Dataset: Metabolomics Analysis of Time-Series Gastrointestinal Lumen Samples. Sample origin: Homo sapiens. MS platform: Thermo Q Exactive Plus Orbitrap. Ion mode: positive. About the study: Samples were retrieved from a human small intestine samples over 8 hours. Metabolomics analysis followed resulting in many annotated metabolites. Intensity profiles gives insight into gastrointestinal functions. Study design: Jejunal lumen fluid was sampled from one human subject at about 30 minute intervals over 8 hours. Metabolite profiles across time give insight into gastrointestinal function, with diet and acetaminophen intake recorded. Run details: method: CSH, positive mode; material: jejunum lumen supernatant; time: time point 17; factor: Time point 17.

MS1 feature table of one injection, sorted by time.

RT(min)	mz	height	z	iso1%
2.85	325.213	3.6e5	1	27
2.85	142.004	3.1e5	-	-
2.85	518.324	2.0e5	-	-
2.85	319.196	1.8e5	-	-
2.85	308.296	1.6e5	-	-
2.85	393.200	1.6e5	-	-
2.85	337.206	1.5e5	-	-
2.85	403.156	1.2e5	-	-
2.86	742.567	7.3e5	-	-
2.86	236.168	7.2e5	1	11
2.86	731.564	6.9e5	1	50
2.86	140.069	5.6e5	-	-
2.86	516.403	3.8e5	1	33
2.86	395.257	3.2e5	1	24
2.86	735.577	3.0e5	1	51
2.86	765.618	2.7e5	1	40
2.86	339.291	2.7e5	1	31
2.86	764.549	2.4e5	-	-
2.86	969.735	2.2e5	-	-
2.86	265.254	2.1e5	-	-
2.86	455.171	1.9e5	1	37
2.86	681.507	1.9e5	-	-
2.86	196.181	1.7e5	-	-
2.86	689.406	1.5e5	1	22
2.86	546.355	1.5e5	-	-
2.86	441.254	1.4e5	-	-
2.86	360.222	1.3e5	-	-
2.86	757.394	1.2e5	-	-
2.86	488.371	1.2e5	-	-
2.87	274.275	4.5e5	1	20
2.87	194.118	4.1e5	-	-
2.87	678.473	4.1e5	1	30
2.87	300.146	3.9e5	-	-
2.87	700.456	2.2e5	1	45
2.87	730.567	2.0e5	-	-
2.87	144.983	1.7e5	-	-
2.87	210.111	1.5e5	-	-
2.87	336.252	1.3e5	-	-
2.87	256.228	1.2e5	-	-
2.87	753.619	1.2e5	-	-
2.87	529.176	1.1e5	-	-
2.88	298.275	2.0e5	-	-
2.88	712.455	1.7e5	-	-
2.88	259.149	6.6e5	-	-
2.88	690.473	4.4e5	1	38
2.88	359.328	1.4e5	-	-
2.88	443.216	1.4e5	-	-
2.88	375.229	1.3e5	-	-
2.88	214.113	1.2e5	-	-
2.88	367.283	1.1e5	-	-
2.88	1035.650	1.1e5	-	-
2.89	1012.620	5.0e5	2	110
2.89	954.097	1.9e5	2	97
2.90	1021.133	1.6e5	2	123
2.91	139.123	6.3e5	-	-
2.91	444.381	5.1e5	1	23
2.91	214.151	3.1e5	-	-
2.91	187.058	1.7e5	-	-
2.91	244.192	4.5e5	-	-
2.91	209.155	4.3e5	-	-
2.91	459.418	4.2e5	1	30
2.91	424.284	3.6e5	1	29
2.91	208.171	2.8e5	-	-
2.91	417.370	2.5e5	-	-
2.91	211.170	2.4e5	-	-
2.91	173.133	2.4e5	-	-
2.91	227.213	2.4e5	-	-
2.91	175.149	2.2e5	-	-
2.91	191.144	2.1e5	-	-
2.91	266.174	1.4e5	-	-
2.91	163.149	1.3e5	-	-
2.92	193.160	2.8e5	1	11
2.92	236.163	1.5e5	-	-
2.92	196.162	1.4e5	-	-
2.92	266.153	1.1e5	-	-
2.93	135.102	5.5e5	-	-
2.93	214.147	5.4e5	-	-
2.93	554.178	3.3e5	1	56
2.93	142.004	3.2e5	-	-
2.93	371.103	1.4e5	-	-
2.93	582.210	1.3e5	1	47
2.93	252.047	1.2e5	-	-
2.95	284.296	1.2e5	-	-
2.95	379.283	6.4e5	1	24
2.95	214.068	1.4e5	-	-
2.95	198.196	1.3e5	-	-
2.98	1149.702	3.8e5	2	109
2.98	196.181	1.7e5	-	-
2.98	1163.724	1.6e5	2	76
2.98	456.349	1.4e5	-	-
2.98	580.367	1.1e5	-	-
2.99	430.915	2.0e5	-	-
2.99	346.882	1.4e5	-	-
2.99	424.898	1.2e5	-	-
3.00	356.911	2.5e5	-	-
3.01	198.179	2.0e5	-	-
3.01	158.965	1.7e5	-	-
3.01	218.921	1.1e5	-	-
3.01	546.402	6.6e5	1	31
3.01	518.371	6.1e5	1	28
3.01	523.326	4.3e5	1	24
3.01	420.887	1.4e5	-	-
3.01	172.207	1.2e5	-	-
3.02	288.923	5.6e5	-	-
3.02	278.894	1.8e5	-	-
3.02	352.899	1.7e5	-	-
3.02	1013.134	1.6e5	2	101
3.02	225.210	1.1e5	-	-
3.02	252.047	1.1e5	-	-
3.03	1004.623	5.4e5	2	128
3.03	216.924	3.1e5	-	-
3.03	220.935	2.7e5	-	-
3.03	362.928	2.4e5	-	-
3.04	430.366	7.5e5	-	-
3.04	444.381	4.0e5	-	-
3.04	424.284	3.8e5	-	-
3.04	188.055	2.2e5	-	-
3.04	294.940	1.3e5	-	-
3.05	459.417	4.3e5	-	-
3.05	211.170	2.8e5	-	-
3.05	208.171	2.3e5	-	-
3.05	334.312	2.3e5	-	-
3.05	266.173	2.0e5	-	-
3.05	417.370	1.9e5	-	-
3.05	173.133	1.7e5	-	-
3.05	221.176	1.5e5	-	-
3.05	163.149	1.5e5	-	-
3.05	270.244	6.9e5	1	18
3.05	193.160	3.0e5	-	-
3.05	328.322	2.9e5	-	-
3.05	175.149	2.6e5	-	-
3.05	209.155	2.6e5	-	-
3.05	181.159	1.8e5	-	-
3.05	191.144	1.5e5	-	-
3.06	214.146	6.0e5	-	-
3.06	497.242	3.6e5	-	-
3.06	503.259	2.1e5	-	-
3.06	507.334	1.8e5	-	-
3.06	425.242	1.5e5	-	-
3.06	735.537	1.2e5	-	-
3.06	180.103	1.2e5	-	-
3.06	281.268	1.1e5	-	-
3.07	718.567	7.9e5	-	-
3.07	740.549	6.6e5	-	-
3.07	140.069	5.8e5	-	-
3.07	236.169	5.6e5	-	-
3.07	253.254	4.8e5	-	-
3.07	383.257	4.7e5	1	24
3.07	773.549	3.6e5	1	45
3.07	496.342	3.5e5	1	35
3.07	271.264	2.1e5	-	-
3.07	1085.840	2.1e5	1	55
3.07	336.252	1.9e5	-	-
3.07	524.373	1.9e5	-	-
3.07	1097.671	1.7e5	2	159
3.07	798.702	1.4e5	1	64
3.07	525.376	1.2e5	-	-
3.07	393.292	1.1e5	-	-
3.08	552.405	5.1e5	1	34
3.08	741.645	3.3e5	-	-
3.08	784.688	2.4e5	1	22
3.08	196.160	1.7e5	-	-
3.08	294.244	1.5e5	-	-
3.08	297.263	1.4e5	-	-
3.08	415.262	1.3e5	-	-
3.08	196.120	1.1e5	-	-
3.08	511.285	1.1e5	-	-
3.08	678.473	3.7e5	1	53
3.08	429.254	3.1e5	1	35
3.08	565.230	2.5e5	1	18
3.08	302.306	1.6e5	-	-
3.08	390.359	1.4e5	-	-
3.09	341.318	1.9e5	-	-
3.09	493.229	1.3e5	-	-
3.09	180.160	1.2e5	-	-
3.10	343.333	2.3e5	1	16
3.10	554.465	1.3e5	-	-
3.10	301.196	1.2e5	-	-
3.10	214.116	1.1e5	-	-
3.11	474.380	2.8e5	-	-
3.12	451.305	3.8e5	1	26
3.12	510.439	1.6e5	-	-
3.12	297.291	1.1e5	-	-
3.12	446.349	4.0e5	-	-
3.12	1141.705	3.9e5	2	126
3.12	756.130	1.7e5	-	-
3.12	761.806	1.5e5	-	-
3.12	1069.165	1.5e5	1	100
3.12	260.152	1.1e5	-	-
3.12	1155.721	1.1e5	2	222
3.13	214.071	2.7e5	-	-
3.13	187.058	1.7e5	-	-
3.13	225.210	1.4e5	-	-
3.13	424.898	1.3e5	-	-
3.13	1167.213	1.1e5	-	-
3.13	172.207	1.1e5	-	-
3.14	220.935	2.5e5	-	-
3.14	395.278	2.4e5	1	17
3.14	466.412	1.4e5	-	-
3.15	216.924	3.4e5	-	-
